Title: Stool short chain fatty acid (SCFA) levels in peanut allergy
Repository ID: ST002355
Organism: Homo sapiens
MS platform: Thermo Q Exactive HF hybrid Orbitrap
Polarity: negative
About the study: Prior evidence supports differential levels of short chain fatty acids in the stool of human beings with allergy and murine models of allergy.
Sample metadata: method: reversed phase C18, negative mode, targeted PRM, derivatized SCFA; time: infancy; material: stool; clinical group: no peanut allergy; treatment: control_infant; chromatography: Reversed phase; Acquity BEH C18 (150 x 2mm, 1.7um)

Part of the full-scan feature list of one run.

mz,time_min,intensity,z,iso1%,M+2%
466.2204,7.33,5.4e3,-,-,-
184.8893,7.33,4.6e3,-,-,-
323.0405,7.34,1.8e4,-,-,-
391.9712,7.34,8.5e3,-,-,-
210.9291,7.34,5.7e3,-,-,-
344.9798,7.34,5.2e3,-,-,-
166.0140,7.34,4.8e3,-,-,-
368.0620,7.34,4.7e3,-,-,-
488.8296,7.35,1.4e4,-,-,-
193.9264,7.35,6.5e3,-,-,-
456.1918,7.36,1.4e4,-,-,-
265.8514,7.36,9.9e3,-,-,-
298.8879,7.36,5.4e3,-,-,-
196.9436,7.36,5.0e3,-,-,-
326.8551,7.36,4.9e3,-,-,-
219.9501,7.36,4.8e3,-,-,-
421.8432,7.36,4.6e3,-,-,-
334.0689,7.36,2.0e4,-,-,-
348.8599,7.36,5.8e3,-,-,-
228.9637,7.36,7.0e3,-,-,-
482.8783,7.36,5.5e3,-,-,-
355.8939,7.36,5.0e3,-,-,-
401.8830,7.37,5.7e3,-,-,-
174.9968,7.37,2.3e4,-,-,-
279.9551,7.37,1.3e4,-,-,-
235.9908,7.37,1.3e4,-,-,-
181.0161,7.37,1.1e4,-,-,-
199.8990,7.37,1.0e4,-,-,-
243.0112,7.37,5.8e3,-,-,-
245.1398,7.37,4.8e3,-,-,-
283.9547,7.37,4.8e3,-,-,-
199.0585,7.38,5.4e3,-,-,-
367.9072,7.38,1.1e4,-,-,-
237.9563,7.38,5.5e3,-,-,-
359.1409,7.39,1.9e4,-,-,-
340.0227,7.39,1.1e4,-,-,-
332.1218,7.39,9.7e3,-,-,-
261.8928,7.39,7.3e3,-,-,-
242.8763,7.39,5.8e3,-,-,-
434.8742,7.39,4.7e3,-,-,-
282.1102,7.39,5.2e3,-,-,-
166.0136,7.39,5.0e3,-,-,-
492.8068,7.40,5.9e3,-,-,-
468.8978,7.40,5.5e3,-,-,-
364.1328,7.40,5.2e3,-,-,-
362.1732,7.40,5.1e3,-,-,-
263.8898,7.40,5.1e3,-,-,-
264.9097,7.40,5.0e3,-,-,-
174.9141,7.41,2.1e4,-,-,-
249.9052,7.41,5.8e3,-,-,-
276.9227,7.41,4.7e3,-,-,-
290.9497,7.41,4.7e3,-,-,-
159.8932,7.41,5.3e3,-,-,-
303.9326,7.42,4.7e3,-,-,-
293.1262,7.42,8.5e3,-,-,-
422.9458,7.42,4.8e3,-,-,-
400.9101,7.43,7.1e3,-,-,-
284.9324,7.43,6.6e3,-,-,-
379.0764,7.43,5.4e3,-,-,-
492.8066,7.43,5.1e3,-,-,-
235.9902,7.44,1.3e4,-,-,-
243.0106,7.44,6.4e3,-,-,-
411.8556,7.44,6.1e3,-,-,-
155.8735,7.44,4.9e3,-,-,-
249.0305,7.44,4.7e3,-,-,-
181.0157,7.45,1.1e4,-,-,-
199.8992,7.45,1.1e4,-,-,-
300.9197,7.45,6.1e3,-,-,-
204.9367,7.45,5.9e3,-,-,-
380.9236,7.45,5.4e3,-,-,-
369.9226,7.45,4.6e3,-,-,-
199.0973,7.45,7.3e3,-,-,-
189.0529,7.45,6.7e3,-,-,-
166.0139,7.45,6.5e3,-,-,-
237.9562,7.45,5.2e3,-,-,-
174.9966,7.45,2.2e4,-,-,-
156.9869,7.45,5.9e3,-,-,-
276.9224,7.45,5.5e3,-,-,-
178.0253,7.46,2.7e4,-,-,-
325.0982,7.46,1.2e4,-,-,-
220.9129,7.46,4.7e3,-,-,-
169.0501,7.47,5.4e3,-,-,-
287.9132,7.47,6.0e3,-,-,-
355.8939,7.48,4.7e3,-,-,-
308.9076,7.48,5.4e3,-,-,-
318.8755,7.48,5.2e3,-,-,-
205.8396,7.48,1.6e4,-,-,-
242.8764,7.48,6.5e3,-,-,-
205.0117,7.48,5.4e3,-,-,-
443.8319,7.48,4.8e3,-,-,-
216.9371,7.48,4.6e3,-,-,-
265.8904,7.49,1.5e4,-,-,-
277.9147,7.49,1.4e4,-,-,-
328.0615,7.49,9.3e3,-,-,-
180.9121,7.49,5.0e3,-,-,-
174.9978,7.49,1.7e4,-,-,-
181.0172,7.49,7.2e3,-,-,-
396.8827,7.49,5.0e3,-,-,-
390.0887,7.50,7.3e3,-,-,-
180.8131,7.50,6.0e3,-,-,-
384.8757,7.50,5.0e3,-,-,-
179.0345,7.51,8.7e3,-,-,-
154.0139,7.51,5.0e3,-,-,-
289.8908,7.51,5.6e3,-,-,-
229.9374,7.52,8.3e3,-,-,-
392.8472,7.53,5.2e3,-,-,-
324.9087,7.53,4.8e3,-,-,-
305.9181,7.53,1.6e4,-,-,-
156.8946,7.53,6.5e3,-,-,-
415.8674,7.53,6.2e3,-,-,-
384.8633,7.53,5.7e3,-,-,-
180.9293,7.54,1.1e4,-,-,-
256.9375,7.54,4.9e3,-,-,-
280.9387,7.54,4.7e3,-,-,-
174.9143,7.54,2.3e4,-,-,-
182.9213,7.54,2.0e4,-,-,-
235.8620,7.54,1.3e4,-,-,-
389.1803,7.54,9.0e3,-,-,-
192.9324,7.54,5.0e3,-,-,-
289.8907,7.54,4.9e3,-,-,-
230.0243,7.54,4.6e3,-,-,-
171.0195,7.55,6.8e3,-,-,-
324.9431,7.55,6.0e3,-,-,-
368.8903,7.55,2.9e4,-,-,-
201.1130,7.55,5.7e3,-,-,-
196.9216,7.56,9.9e3,-,-,-
294.9858,7.56,9.4e3,-,-,-
269.9066,7.56,7.7e3,-,-,-
214.9486,7.56,5.2e3,-,-,-
174.0016,7.57,8.8e3,-,-,-
318.8755,7.57,4.9e3,-,-,-
278.0787,7.57,6.2e3,-,-,-
198.9224,7.58,6.2e3,-,-,-
231.9557,7.58,5.3e3,-,-,-
453.9274,7.58,5.0e3,-,-,-
483.8550,7.58,4.8e3,-,-,-
174.9972,7.58,2.2e4,-,-,-
267.8484,7.58,7.1e3,-,-,-
301.0311,7.58,5.3e3,-,-,-
423.8437,7.59,5.3e3,-,-,-
363.8767,7.59,4.7e3,-,-,-
182.9455,7.59,7.0e3,-,-,-
439.1019,7.59,5.6e3,-,-,-
174.9153,7.60,1.9e4,-,-,-
180.9302,7.60,9.3e3,-,-,-
166.0136,7.60,5.3e3,-,-,-
316.9067,7.60,6.0e3,-,-,-
215.0098,7.61,1.7e4,-,-,-
295.9058,7.61,4.9e3,-,-,-
156.9869,7.61,4.7e3,-,-,-
243.0112,7.62,6.3e3,-,-,-
326.8551,7.62,5.1e3,-,-,-
388.9136,7.62,4.6e3,-,-,-
365.8899,7.62,1.1e4,-,-,-
180.8123,7.62,6.0e3,-,-,-
240.0450,7.62,5.5e3,-,-,-
421.8431,7.63,5.5e3,-,-,-
298.8879,7.63,4.9e3,-,-,-
249.0308,7.63,4.7e3,-,-,-
360.9751,7.63,6.8e3,-,-,-
196.9436,7.63,5.0e3,-,-,-
247.9627,7.63,6.7e3,-,-,-
177.9518,7.63,5.5e3,-,-,-
323.9388,7.63,5.4e3,-,-,-
443.8319,7.63,5.3e3,-,-,-
345.8648,7.63,4.7e3,-,-,-
217.8655,7.64,2.6e4,-,-,-
242.8761,7.64,6.3e3,-,-,-
416.8477,7.64,6.2e3,-,-,-
271.9023,7.64,5.8e3,-,-,-
326.1883,7.64,5.0e3,-,-,-
325.9017,7.64,1.6e4,-,-,-
199.8993,7.64,1.1e4,-,-,-
401.8833,7.64,5.3e3,-,-,-
182.9212,7.65,2.1e4,-,-,-
171.0195,7.65,6.2e3,-,-,-
435.8949,7.65,4.7e3,-,-,-
283.9546,7.65,4.7e3,-,-,-
354.8966,7.65,5.6e3,-,-,-
271.9249,7.66,7.2e3,-,-,-
492.8065,7.66,6.0e3,-,-,-
164.9987,7.66,5.4e3,-,-,-
303.9325,7.66,4.8e3,-,-,-
215.0098,7.66,1.6e4,-,-,-
180.8126,7.66,7.3e3,-,-,-
356.1107,7.66,5.7e3,-,-,-
348.8598,7.66,5.4e3,-,-,-
194.9664,7.66,4.9e3,-,-,-
230.9001,7.67,6.3e3,-,-,-
198.9224,7.67,6.1e3,-,-,-
237.9078,7.67,5.5e3,-,-,-
392.8471,7.67,4.7e3,-,-,-
292.8708,7.67,4.7e3,-,-,-
174.9966,7.67,2.2e4,-,-,-
235.9907,7.67,1.3e4,-,-,-
181.0160,7.67,1.1e4,-,-,-
339.9116,7.67,8.8e3,-,-,-
187.8732,7.67,6.5e3,-,-,-
289.0935,7.67,6.2e3,-,-,-
207.9845,7.67,6.0e3,-,-,-
402.8995,7.67,5.3e3,-,-,-
453.9273,7.67,4.9e3,-,-,-
354.9580,7.69,9.1e3,-,-,-
237.8977,7.69,5.3e3,-,-,-
264.9097,7.69,5.1e3,-,-,-
154.0138,7.69,4.7e3,-,-,-
180.9295,7.69,1.1e4,-,-,-
199.8992,7.69,9.7e3,-,-,-
288.9151,7.69,5.4e3,-,-,-
235.8620,7.70,1.3e4,-,-,-
337.8897,7.70,1.2e4,-,-,-
210.9293,7.70,6.0e3,-,-,-
294.9823,7.70,5.8e3,-,-,-
248.8912,7.70,4.9e3,-,-,-
174.9145,7.70,2.2e4,-,-,-
189.1129,7.70,1.0e4,-,-,-
223.9021,7.70,8.0e3,-,-,-
276.9227,7.70,5.0e3,-,-,-
329.8390,7.70,4.6e3,-,-,-
199.8988,7.71,9.1e3,-,-,-
402.8995,7.71,5.9e3,-,-,-
434.8735,7.71,5.7e3,-,-,-
178.9936,7.71,4.8e3,-,-,-
367.0725,7.72,5.1e3,-,-,-
222.0520,7.72,6.6e3,-,-,-
165.9300,7.72,4.6e3,-,-,-
294.9857,7.72,1.0e4,-,-,-
205.0117,7.72,5.0e3,-,-,-
420.2150,7.73,7.3e3,-,-,-
322.0686,7.73,1.4e4,-,-,-
199.8991,7.73,1.1e4,-,-,-
300.0632,7.73,6.3e3,-,-,-
290.9497,7.73,5.3e3,-,-,-
223.0284,7.73,5.1e3,-,-,-
172.8675,7.73,4.9e3,-,-,-
266.0788,7.74,2.5e4,-,-,-
182.9215,7.74,1.6e4,-,-,-
168.0297,7.74,1.1e4,-,-,-
287.0450,7.74,8.5e3,-,-,-
241.0391,7.74,7.2e3,-,-,-
171.1022,7.75,1.5e4,-,-,-
187.9415,7.75,1.3e4,-,-,-
283.0689,7.75,1.1e4,-,-,-
256.0498,7.75,6.1e3,-,-,-
344.9797,7.75,5.2e3,-,-,-
180.8125,7.75,4.8e3,-,-,-
326.8550,7.76,4.6e3,-,-,-
228.9942,7.76,1.9e4,-,-,-
426.2145,7.76,7.1e3,-,-,-
400.9101,7.76,6.1e3,-,-,-
193.0503,7.77,2.0e4,-,-,-
309.8570,7.77,9.4e3,-,-,-
209.8336,7.77,7.4e3,-,-,-
207.9843,7.77,6.0e3,-,-,-
470.1709,7.77,5.7e3,-,-,-
434.1942,7.77,1.5e4,-,-,-
199.8992,7.77,9.3e3,-,-,-
185.9684,7.77,8.4e3,-,-,-
261.0384,7.77,8.4e3,-,-,-
234.9344,7.77,7.7e3,-,-,-
181.0159,7.78,1.1e4,-,-,-
225.9157,7.78,7.1e3,-,-,-
497.1902,7.78,6.4e3,-,-,-
482.8783,7.78,5.8e3,-,-,-
361.8730,7.78,2.2e4,-,-,-
174.9967,7.78,2.2e4,-,-,-
235.9906,7.78,1.3e4,-,-,-
243.0106,7.78,6.0e3,-,-,-
156.9869,7.78,5.0e3,-,-,-
354.8966,7.78,4.9e3,-,-,-
199.9395,7.79,5.8e3,-,-,-
183.9127,7.79,5.6e3,-,-,-
441.8935,7.79,5.3e3,-,-,-
413.8901,7.80,1.2e4,-,-,-
198.9223,7.80,5.7e3,-,-,-
242.8760,7.80,6.0e3,-,-,-
263.8898,7.80,6.0e3,-,-,-
261.8513,7.82,1.0e4,-,-,-
336.0845,7.82,7.0e3,-,-,-
369.9223,7.82,4.6e3,-,-,-
248.8913,7.83,4.9e3,-,-,-
320.0869,7.83,9.2e3,-,-,-
199.8992,7.83,8.9e3,-,-,-
288.0762,7.83,5.1e3,-,-,-
348.8598,7.83,4.6e3,-,-,-
315.0954,7.84,1.7e4,-,-,-
180.9290,7.84,1.1e4,-,-,-
348.9903,7.84,6.9e3,-,-,-
181.0171,7.84,6.5e3,-,-,-
287.9132,7.84,6.0e3,-,-,-
184.9182,7.84,5.3e3,-,-,-
294.9822,7.84,5.2e3,-,-,-
460.8578,7.84,5.1e3,-,-,-
329.8391,7.84,4.7e3,-,-,-
174.9979,7.84,1.4e4,-,-,-
235.9925,7.84,7.6e3,-,-,-
164.9987,7.84,4.8e3,-,-,-
334.0688,7.85,1.6e4,-,-,-
215.0098,7.86,2.4e4,-,-,-
182.9214,7.86,1.6e4,-,-,-
324.8593,7.86,8.5e3,-,-,-
171.0195,7.86,6.2e3,-,-,-
376.9046,7.86,7.6e3,-,-,-
295.9058,7.86,5.3e3,-,-,-
174.9961,7.87,2.2e4,-,-,-
160.8920,7.87,5.4e3,-,-,-
416.8476,7.87,5.0e3,-,-,-
332.9328,7.87,4.6e3,-,-,-
235.9898,7.87,1.3e4,-,-,-
207.9759,7.87,5.3e3,-,-,-
178.9936,7.87,5.2e3,-,-,-
423.8437,7.87,4.6e3,-,-,-
199.8989,7.87,8.8e3,-,-,-
300.9196,7.88,5.8e3,-,-,-
250.1028,7.88,1.6e4,-,-,-
296.1084,7.88,1.4e4,-,-,-
343.0902,7.88,1.2e4,-,-,-
313.0988,7.88,7.1e3,-,-,-
458.8628,7.89,7.3e3,-,-,-
323.9388,7.89,5.8e3,-,-,-
280.9386,7.89,5.3e3,-,-,-
196.9436,7.89,5.2e3,-,-,-
169.0500,7.89,4.7e3,-,-,-
256.9375,7.90,4.8e3,-,-,-
241.8923,7.90,4.7e3,-,-,-
174.9143,7.90,2.3e4,-,-,-
207.8366,7.90,1.7e4,-,-,-
223.0951,7.90,1.4e4,-,-,-
235.8619,7.90,1.4e4,-,-,-
207.8780,7.90,6.5e3,-,-,-
433.8376,7.90,5.4e3,-,-,-
355.8938,7.90,5.3e3,-,-,-
317.8928,7.90,4.9e3,-,-,-
247.0840,7.91,1.4e4,-,-,-
293.0898,7.91,1.3e4,-,-,-
310.0800,7.91,6.9e3,-,-,-
363.8894,7.91,5.9e3,-,-,-
156.9869,7.91,5.2e3,-,-,-
151.0393,7.91,4.6e3,-,-,-
384.8632,7.91,4.6e3,-,-,-
223.9021,7.91,7.5e3,-,-,-
278.9715,7.91,6.6e3,-,-,-
338.0097,7.91,4.7e3,-,-,-
288.9151,7.92,5.0e3,-,-,-
321.0669,7.92,7.6e3,-,-,-
356.9248,7.92,5.4e3,-,-,-
174.9973,7.93,2.1e4,-,-,-
249.9052,7.93,5.5e3,-,-,-
173.9959,7.94,1.8e4,-,-,-
223.0916,7.94,1.7e4,-,-,-
199.8991,7.94,9.8e3,-,-,-
264.9097,7.94,5.6e3,-,-,-
266.9482,7.94,5.0e3,-,-,-
332.0895,7.94,9.2e3,-,-,-
184.0246,7.94,9.2e3,-,-,-
206.0069,7.94,8.6e3,-,-,-
222.8860,7.94,6.2e3,-,-,-
392.8472,7.94,4.7e3,-,-,-
214.9485,7.94,4.7e3,-,-,-
277.0470,7.95,2.9e4,1,17,-
294.9858,7.95,9.9e3,-,-,-
216.9666,7.95,7.5e3,-,-,-
252.0128,7.95,5.5e3,-,-,-
311.8524,7.95,5.0e3,-,-,-
421.8431,7.95,4.6e3,-,-,-
242.0340,7.95,9.3e3,-,-,-
339.9122,7.95,7.2e3,-,-,-
175.9928,7.95,7.1e3,-,-,-
320.8916,7.95,6.5e3,-,-,-
266.1151,7.95,4.7e3,-,-,-
374.9073,7.95,2.5e4,-,-,-
220.0727,7.95,1.3e4,-,-,-
365.8899,7.95,9.4e3,-,-,-
349.0796,7.95,7.3e3,-,-,-
209.9189,7.95,7.0e3,-,-,-
298.1568,7.95,6.9e3,-,-,-
460.8578,7.95,5.6e3,-,-,-
441.8935,7.95,4.9e3,-,-,-
283.9474,7.96,7.5e3,-,-,-
193.0867,7.96,7.2e3,-,-,-
177.9518,7.97,4.7e3,-,-,-
444.8921,7.97,4.7e3,-,-,-
415.8676,7.97,6.5e3,-,-,-
235.9907,7.98,1.4e4,-,-,-
377.8445,7.98,7.4e3,-,-,-
207.9845,7.98,5.6e3,-,-,-
411.8556,7.98,5.3e3,-,-,-
221.9029,7.99,1.0e4,-,-,-
414.8907,7.99,8.0e3,-,-,-
183.9128,7.99,5.3e3,-,-,-
199.0973,7.99,5.2e3,-,-,-
185.0815,7.99,2.3e4,-,-,-
253.0698,7.99,6.5e3,-,-,-
219.8626,7.99,5.5e3,-,-,-
237.8977,7.99,4.9e3,-,-,-
164.9987,7.99,4.7e3,-,-,-
165.8938,7.99,6.4e3,-,-,-
345.8649,7.99,4.8e3,-,-,-
342.8255,7.99,4.8e3,-,-,-
323.0794,8.00,1.4e4,-,-,-
